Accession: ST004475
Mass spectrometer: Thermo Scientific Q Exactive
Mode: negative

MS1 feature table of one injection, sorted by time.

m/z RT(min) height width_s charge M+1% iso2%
418.000 3.91 9.1e4 18 - - -
353.007 3.91 3.7e4 37 - - -
141.070 3.92 1.9e5 7 - - -
137.987 3.92 5.2e4 13 - - -
208.025 3.92 5.2e4 40 - - -
564.997 3.92 4.1e4 15 - - -
250.025 3.92 3.6e4 10 - - -
114.936 3.93 1.5e5 8 - - -
119.050 3.93 6.9e4 41 - - -
310.996 3.93 5.3e4 31 - - -
272.007 3.93 4.1e4 22 - - -
187.072 3.93 2.9e4 14 - - -
167.010 3.94 3.4e5 35 - - -
210.999 3.94 1.3e5 36 - - -
273.000 3.94 8.5e4 24 - - -
180.087 3.94 7.7e4 13 - - -
120.979 3.94 5.3e4 8 - - -
163.040 3.95 7.4e4 46 - - -
124.052 3.96 3.5e5 5 - - -
140.964 3.96 1.6e5 4 - - -
123.963 3.99 3.5e5 4 - - -
122.025 3.99 8.1e4 60 - - -
183.004 4.01 2.8e5 42 - - -
140.963 4.01 2.3e5 10 - - -
327.063 4.04 5.3e4 25 - - -
168.013 4.04 4.7e4 31 - - -
120.979 4.04 4.0e4 2 - - -
114.936 4.08 1.4e5 7 - - -
262.069 4.12 6.8e4 36 - - -
116.112 4.15 6.6e4 10 - - -
83.049 4.15 4.0e4 11 - - -
123.963 4.18 2.0e5 10 - - -
130.040 4.18 4.4e4 15 - - -
120.987 4.18 3.6e4 15 - - -
140.963 4.19 2.4e5 8 - - -
181.966 4.20 8.6e4 33 - - -
159.939 4.22 9.7e4 62 - - -
160.935 4.24 3.1e5 62 - - -
161.936 4.24 4.0e4 11 - - -
141.071 4.28 2.6e5 11 - - -
148.906 4.29 1.2e5 18 - - -
226.012 4.29 4.7e4 21 - - -
138.020 4.31 2.5e5 178 - - -
222.015 4.31 2.1e5 38 - - -
253.031 4.31 8.6e4 26 - - -
210.015 4.32 7.1e4 20 - - -
103.024 4.32 5.9e4 42 - - -
166.014 4.33 2.2e5 43 - - -
116.031 4.33 1.8e5 11 - - -
165.038 4.33 1.6e5 67 - - -
193.025 4.33 3.9e4 27 - - -
222.096 4.33 3.9e4 15 - - -
224.031 4.33 3.8e4 15 - - -
118.030 4.33 3.7e4 112 - - -
148.906 4.35 1.6e5 9 - - -
141.071 4.36 2.7e5 9 - - -
83.001 4.36 5.0e4 11 - - -
196.025 4.36 3.9e4 23 - - -
293.124 4.37 3.0e4 6 - - -
135.045 4.38 1.5e5 180 - - -
164.042 4.38 7.4e4 55 - - -
98.949 4.38 5.4e4 34 - - -
373.187 4.38 4.9e4 11 - - -
185.093 4.38 4.1e4 11 - - -
83.050 4.38 3.5e4 11 - - -
130.040 4.38 3.5e4 20 - - -
224.165 4.38 3.4e4 11 - - -
212.031 4.38 3.2e4 12 - - -
183.037 4.38 3.0e4 11 - - -
101.981 4.38 2.9e4 39 - - -
159.887 4.39 1.3e5 12 - - -
180.030 4.39 1.1e5 42 - - -
120.979 4.39 8.2e4 9 - - -
375.202 4.39 5.9e4 10 - - -
379.197 4.39 5.5e4 8 - - -
85.004 4.39 5.0e4 20 - - -
349.187 4.39 4.3e4 30 - - -
345.192 4.39 4.3e4 8 - - -
120.017 4.39 4.0e4 11 - - -
351.166 4.39 3.7e4 16 - - -
170.082 4.39 3.7e4 62 - - -
254.106 4.39 3.7e4 6 - - -
173.009 4.39 3.6e4 14 - - -
163.015 4.39 3.5e4 25 - - -
176.984 4.39 3.4e4 47 - - -
433.244 4.39 3.2e4 9 - - -
191.108 4.39 3.0e4 52 - - -
144.992 4.39 2.9e4 6 - - -
186.103 4.40 2.3e5 180 - - -
191.020 4.40 8.7e4 22 - - -
184.098 4.40 8.7e4 15 - - -
137.991 4.40 7.7e4 24 - - -
361.187 4.40 6.4e4 9 - - -
315.145 4.40 5.5e4 14 - - -
321.155 4.40 5.0e4 8 - - -
319.176 4.40 4.8e4 9 - - -
329.160 4.40 4.5e4 11 - - -
117.078 4.40 4.1e4 12 - - -
119.934 4.40 4.0e4 16 - - -
307.140 4.40 4.0e4 16 - - -
151.076 4.40 3.7e4 21 - - -
225.052 4.40 3.7e4 37 - - -
387.202 4.40 3.6e4 9 - - -
321.192 4.40 3.5e4 10 - - -
108.022 4.40 3.5e4 56 - - -
120.976 4.40 3.4e4 12 - - -
205.004 4.40 3.2e4 5 - - -
109.066 4.40 3.1e4 5 - - -
315.181 4.40 3.0e4 87 - - -
155.071 4.41 3.2e5 13 - - -
113.061 4.41 3.2e5 9 - - -
277.129 4.41 1.8e5 26 - - -
114.936 4.41 1.7e5 26 - - -
124.984 4.41 1.7e5 17 - - -
190.036 4.41 1.6e5 10 - - -
231.087 4.41 1.5e5 23 - - -
125.004 4.41 1.4e5 11 - - -
459.326 4.41 1.2e5 12 1 29 -
117.069 4.41 1.1e5 11 - - -
333.155 4.41 1.0e5 9 - - -
281.108 4.41 1.0e5 13 - - -
363.202 4.41 8.9e4 9 - - -
147.066 4.41 7.9e4 21 - - -
146.025 4.41 6.8e4 26 - - -
198.954 4.41 6.7e4 17 - - -
95.050 4.41 5.9e4 11 - - -
152.035 4.41 4.9e4 40 - - -
212.059 4.41 4.8e4 12 - - -
403.233 4.41 4.7e4 11 - - -
161.885 4.41 4.6e4 14 - - -
140.986 4.41 4.5e4 12 - - -
127.007 4.41 4.5e4 11 - - -
169.050 4.41 4.4e4 33 - - -
201.049 4.41 4.3e4 12 - - -
121.072 4.41 4.1e4 35 - - -
245.139 4.41 4.1e4 14 - - -
195.102 4.41 3.7e4 13 - - -
115.004 4.41 3.7e4 6 - - -
121.066 4.41 3.5e4 8 - - -
119.947 4.41 3.5e4 23 - - -
393.213 4.41 3.5e4 17 - - -
165.067 4.41 3.5e4 23 - - -
389.218 4.41 3.4e4 9 - - -
213.113 4.41 3.1e4 45 - - -
153.067 4.41 3.0e4 5 - - -
138.988 4.42 3.2e5 43 - - -
259.118 4.42 2.9e5 26 1 13 -
317.160 4.42 1.1e5 12 - - -
81.953 4.42 9.4e4 9 - - -
95.025 4.42 8.6e4 143 - - -
347.171 4.42 7.2e4 12 - - -
335.171 4.42 7.1e4 15 - - -
137.061 4.42 6.6e4 9 - - -
331.176 4.42 6.2e4 11 - - -
167.071 4.42 6.2e4 27 - - -
419.229 4.42 5.2e4 10 - - -
271.119 4.42 5.2e4 14 - - -
257.139 4.42 5.1e4 29 - - -
421.244 4.42 5.1e4 8 - - -
155.083 4.42 4.5e4 15 - - -
287.150 4.42 4.5e4 8 - - -
168.030 4.42 4.2e4 14 - - -
405.213 4.42 4.1e4 13 - - -
437.239 4.42 4.0e4 7 - - -
142.998 4.42 3.8e4 20 - - -
361.223 4.42 3.6e4 5 - - -
345.155 4.42 3.5e4 9 - - -
199.009 4.42 3.3e4 47 - - -
359.207 4.42 3.0e4 7 - - -
140.035 4.42 2.9e4 32 - - -
198.075 4.43 2.8e5 27 - - -
140.964 4.43 2.6e5 8 - - -
97.066 4.43 2.2e5 15 - - -
150.002 4.43 1.5e5 166 - - -
127.040 4.43 1.4e5 99 - - -
265.075 4.43 1.4e5 11 - - -
109.041 4.43 1.3e5 155 - - -
217.108 4.43 1.2e5 12 - - -
273.134 4.43 1.1e5 14 - - -
241.108 4.43 1.1e5 8 - - -
165.030 4.43 1.0e5 11 - - -
215.051 4.43 1.0e5 9 - - -
305.160 4.43 1.0e5 9 - - -
291.145 4.43 9.2e4 22 - - -
299.150 4.43 7.8e4 9 - - -
83.001 4.43 6.9e4 17 - - -
163.024 4.43 5.9e4 12 - - -
180.033 4.43 5.8e4 11 - - -
133.992 4.43 5.4e4 11 - - -
164.984 4.43 5.3e4 95 - - -
261.134 4.43 5.2e4 10 - - -
391.197 4.43 4.8e4 11 - - -
230.103 4.43 4.8e4 9 - - -
196.011 4.43 4.7e4 15 - - -
87.020 4.43 4.5e4 17 - - -
426.198 4.43 4.3e4 14 - - -
331.140 4.43 4.2e4 12 - - -
352.213 4.43 3.9e4 8 - - -
357.192 4.43 3.8e4 15 - - -
219.124 4.43 3.7e4 17 - - -
